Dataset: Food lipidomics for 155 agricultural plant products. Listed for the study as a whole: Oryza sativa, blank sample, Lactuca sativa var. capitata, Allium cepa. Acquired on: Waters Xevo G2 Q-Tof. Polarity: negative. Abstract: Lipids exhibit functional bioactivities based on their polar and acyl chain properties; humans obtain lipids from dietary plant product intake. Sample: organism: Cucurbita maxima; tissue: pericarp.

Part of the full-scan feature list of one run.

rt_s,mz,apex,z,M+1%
805,184.920,2.9e2,-,-
805,141.868,2.8e2,-,-
805,280.819,4.4e2,-,-
805,670.456,2.5e2,-,-
805,280.734,2.6e2,-,-
805,168.906,3.3e2,-,-
805,142.882,2.0e2,-,-
806,203.940,3.3e2,-,-
806,236.765,1.9e2,-,-
806,219.845,6.8e2,-,-
806,144.881,2.4e2,-,-
806,127.051,2.5e2,-,-
807,299.005,1.9e2,-,-
807,234.764,5.4e2,-,-
807,230.766,3.8e2,-,-
807,106.038,2.8e2,-,-
808,162.840,3.5e2,-,-
808,691.439,3.1e2,-,-
808,341.051,2.7e2,-,-
808,669.454,4.8e2,-,-
809,141.869,2.4e2,-,-
809,189.855,2.0e2,-,-
809,123.902,2.0e2,-,-
809,144.886,2.8e2,-,-
809,693.461,2.2e2,-,-
809,206.972,2.5e2,-,-
809,276.739,4.2e2,-,-
810,168.910,2.1e2,-,-
810,123.057,1.9e2,-,-
810,670.462,3.1e2,-,-
810,228.975,2.6e2,-,-
811,180.843,5.6e2,-,-
811,184.923,3.1e2,-,-
811,253.003,2.1e2,-,-
811,278.738,4.6e2,-,-
811,148.049,3.2e2,-,-
811,146.965,2.6e2,-,-
811,341.053,2.4e2,-,-
811,230.978,2.8e2,-,-
812,176.845,6.2e2,-,-
812,136.865,4.4e2,-,-
812,210.953,5.2e2,-,-
812,219.851,3.4e2,-,-
812,298.993,2.2e2,-,-
813,232.765,5.7e2,-,-
813,320.714,2.4e2,-,-
813,320.723,4.7e2,-,-
813,669.454,4.0e2,-,-
813,123.055,2.9e2,-,-
813,178.981,2.4e2,-,-
813,176.842,7.3e2,-,-
813,180.839,4.6e2,-,-
814,174.954,3.3e2,-,-
814,234.765,4.2e2,-,-
814,693.443,3.6e2,1,19
814,136.049,2.7e2,-,-
814,276.738,2.4e2,-,-
814,691.436,1.9e2,-,-
814,278.743,4.3e2,-,-
814,236.759,2.8e2,-,-
814,223.799,2.6e2,-,-
815,144.883,3.6e2,-,-
815,137.011,2.9e2,-,-
815,205.937,4.6e2,-,-
815,146.961,3.6e2,-,-
816,136.862,3.3e2,-,-
816,162.837,3.2e2,-,-
816,230.983,3.0e2,-,-
816,107.027,1.9e2,-,-
816,274.742,3.1e2,-,-
816,125.902,2.7e2,-,-
816,232.763,5.5e2,-,-
816,236.759,3.9e2,-,-
816,691.431,2.2e2,-,-
817,168.908,3.8e2,-,-
817,278.737,2.7e2,-,-
817,123.054,2.3e2,-,-
817,142.880,2.0e2,-,-
818,234.762,4.7e2,-,-
818,322.712,3.6e2,-,-
818,133.043,2.1e2,-,-
818,230.771,2.7e2,-,-
818,146.882,1.9e2,-,-
819,228.980,5.1e2,-,-
819,168.909,2.4e2,-,-
819,219.845,4.3e2,-,-
819,320.718,3.2e2,-,-
819,182.956,2.3e2,-,-
819,178.978,3.4e2,-,-
819,142.886,3.4e2,-,-
819,230.764,2.9e2,-,-
819,180.841,6.9e2,-,-
820,168.905,2.2e2,-,-
820,669.443,3.6e2,-,-
820,123.902,1.9e2,-,-
820,109.043,5.8e2,-,-
820,162.844,3.0e2,-,-
821,146.938,2.8e2,-,-
821,210.945,3.3e2,-,-
821,230.976,2.0e2,-,-
821,166.908,3.9e2,-,-
821,146.964,1.9e2,-,-
822,278.739,3.3e2,-,-
822,276.747,6.4e2,-,-
822,669.448,3.4e2,-,-
822,280.817,2.1e2,-,-
822,210.950,5.8e2,-,-
822,322.714,3.9e2,-,-
823,203.940,4.4e2,-,-
823,276.741,3.0e2,-,-
823,228.978,2.3e2,-,-
823,210.892,2.2e2,-,-
823,695.463,2.1e2,-,-
824,189.863,2.9e2,-,-
824,195.811,2.0e2,-,-
824,693.469,3.1e2,-,-
824,212.895,3.1e2,-,-
824,210.896,2.5e2,-,-
824,232.768,4.6e2,-,-
825,205.939,2.7e2,-,-
825,228.983,4.2e2,-,-
825,166.909,3.6e2,-,-
825,174.958,3.2e2,-,-
826,106.042,2.6e2,-,-
826,206.981,2.5e2,-,-
827,187.863,4.3e2,-,-
827,184.920,4.0e2,-,-
827,203.942,3.0e2,-,-
827,232.762,4.6e2,-,-
827,160.843,4.3e2,-,-
828,143.869,5.2e2,-,-
828,123.059,2.0e2,-,-
828,206.976,2.7e2,-,-
828,136.865,5.7e2,-,-
828,276.738,2.7e2,-,-
828,166.905,2.7e2,-,-
828,251.994,2.6e2,-,-
828,276.744,2.3e2,-,-
829,120.060,2.9e2,-,-
829,693.458,2.2e2,-,-
829,142.883,2.2e2,-,-
829,341.050,5.1e2,-,-
829,230.766,3.5e2,-,-
829,210.950,6.8e2,-,-
830,162.841,5.3e2,-,-
830,234.762,3.9e2,-,-
830,146.940,2.0e2,-,-
830,221.849,3.1e2,-,-
830,160.849,3.0e2,-,-
830,184.919,5.1e2,-,-
830,144.888,4.1e2,-,-
830,276.743,3.7e2,-,-
830,137.008,2.7e2,-,-
831,174.955,2.8e2,-,-
831,295.046,2.8e2,-,-
831,252.995,2.3e2,-,-
831,160.843,6.7e2,-,-
831,219.850,2.2e2,-,-
832,203.938,4.5e2,-,-
832,142.884,2.8e2,-,-
832,670.454,1.8e2,-,-
832,144.884,2.4e2,-,-
833,318.725,3.1e2,-,-
833,162.838,2.8e2,-,-
833,187.860,2.6e2,-,-
833,228.982,2.8e2,-,-
833,143.868,2.6e2,-,-
833,230.763,3.2e2,-,-
834,232.766,4.8e2,-,-
834,276.742,3.7e2,-,-
834,691.434,3.0e2,-,-
834,210.950,5.0e2,-,-
834,274.743,2.0e2,-,-
835,278.741,5.3e2,-,-
835,160.844,4.5e2,-,-
835,669.475,3.9e2,-,-
836,223.798,2.5e2,-,-
836,320.719,4.0e2,-,-
836,184.922,2.1e2,-,-
836,109.041,7.4e2,-,-
836,174.956,2.8e2,-,-
836,322.715,5.2e2,-,-
836,141.894,3.8e2,-,-
837,136.863,6.7e2,-,-
837,180.839,4.4e2,-,-
837,106.039,3.0e2,-,-
837,210.953,5.6e2,-,-
837,162.840,3.5e2,-,-
837,322.721,3.1e2,-,-
837,671.466,3.1e2,-,-
837,174.960,3.0e2,-,-
837,178.979,2.4e2,-,-
838,234.760,3.6e2,-,-
838,228.959,3.2e2,-,-
838,142.887,2.4e2,-,-
838,127.055,2.2e2,-,-
838,232.768,6.5e2,-,-
838,341.053,2.7e2,-,-
839,206.972,4.4e2,-,-
839,669.452,4.1e2,-,-
